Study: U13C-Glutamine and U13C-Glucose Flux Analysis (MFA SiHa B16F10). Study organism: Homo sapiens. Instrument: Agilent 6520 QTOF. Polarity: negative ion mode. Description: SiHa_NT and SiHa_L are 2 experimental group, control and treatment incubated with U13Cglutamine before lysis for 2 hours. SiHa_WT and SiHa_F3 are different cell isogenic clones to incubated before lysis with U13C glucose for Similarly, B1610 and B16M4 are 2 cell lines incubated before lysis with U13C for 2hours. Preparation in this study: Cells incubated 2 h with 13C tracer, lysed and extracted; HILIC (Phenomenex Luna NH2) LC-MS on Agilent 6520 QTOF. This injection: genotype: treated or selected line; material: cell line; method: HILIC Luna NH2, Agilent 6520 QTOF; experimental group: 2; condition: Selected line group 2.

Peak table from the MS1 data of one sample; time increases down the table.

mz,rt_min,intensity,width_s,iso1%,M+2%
291.098,33.35,1.0e3,46,-,-
754.568,33.35,9.3e2,9,-,-
138.936,33.40,1.0e3,9,-,-
194.934,33.42,2.2e3,11,-,-
141.016,33.42,1.2e3,60,-,-
414.872,33.44,9.6e2,20,-,-
804.588,33.45,1.0e3,10,-,-
334.144,33.45,1.0e3,51,-,-
847.635,33.47,1.1e3,56,-,-
249.029,33.49,1.7e3,9,-,-
409.242,33.49,1.0e3,7,-,-
766.540,33.50,1.4e3,59,62,-
397.865,33.50,1.3e3,66,-,-
234.922,33.52,1.4e3,26,-,-
435.083,33.52,1.3e3,56,-,-
338.899,33.55,1.1e3,9,-,-
214.914,33.57,9.5e2,71,-,-
177.043,33.65,1.5e3,6,-,-
209.067,33.67,1.0e3,30,-,-
272.099,33.69,9.8e2,8,-,-
293.890,33.70,9.4e2,64,-,-
176.928,33.72,1.1e3,11,-,-
234.924,33.77,1.4e3,5,-,-
398.861,33.77,9.3e2,24,-,-
254.906,33.80,9.7e2,46,-,-
326.030,33.84,1.6e3,22,-,-
174.058,33.84,1.5e3,23,-,-
395.867,33.85,1.1e3,51,-,-
846.614,33.87,1.4e3,11,-,-
345.085,33.94,9.5e2,11,-,-
249.031,33.95,2.3e3,33,-,-
253.018,33.95,1.9e3,64,-,-
822.591,33.99,1.1e3,21,-,-
465.150,34.04,1.4e3,16,-,-
414.875,34.07,9.3e2,20,-,-
332.270,34.09,1.3e3,93,32,-
192.069,34.09,1.2e3,85,-,-
327.024,34.09,1.1e3,20,-,-
194.936,34.15,2.6e3,65,-,-
186.973,34.15,1.3e3,84,-,-
212.077,34.17,1.2e3,57,-,-
270.884,34.20,9.8e2,23,-,-
465.159,34.22,1.6e3,7,-,-
291.098,34.25,1.0e3,7,-,-
334.144,34.29,1.1e3,60,-,-
274.054,34.29,1.0e3,32,-,-
285.047,34.34,1.5e3,6,-,-
134.973,34.40,1.1e3,198,-,-
329.096,34.44,1.1e3,11,-,-
329.090,34.45,2.2e3,7,-,-
347.101,34.45,1.1e3,14,-,-
367.245,34.50,1.2e3,8,-,-
208.072,34.54,1.9e3,10,-,-
289.060,34.55,2.3e3,153,-,-
332.271,34.55,1.1e3,18,-,-
134.971,34.59,1.1e3,12,-,-
442.138,34.59,1.0e3,4,-,-
325.028,34.62,2.2e3,103,-,-
465.159,34.62,1.8e3,14,-,-
821.589,34.70,1.6e3,47,-,-
272.102,34.70,1.1e3,64,-,-
176.984,34.72,1.1e3,8,-,-
345.090,34.72,9.7e2,17,-,-
274.051,34.75,1.1e3,39,-,-
150.937,34.75,1.1e3,39,-,-
442.139,34.77,1.1e3,6,-,-
465.165,34.82,1.5e3,6,-,-
291.102,34.85,9.7e2,7,-,-
209.066,34.94,9.7e2,13,-,-
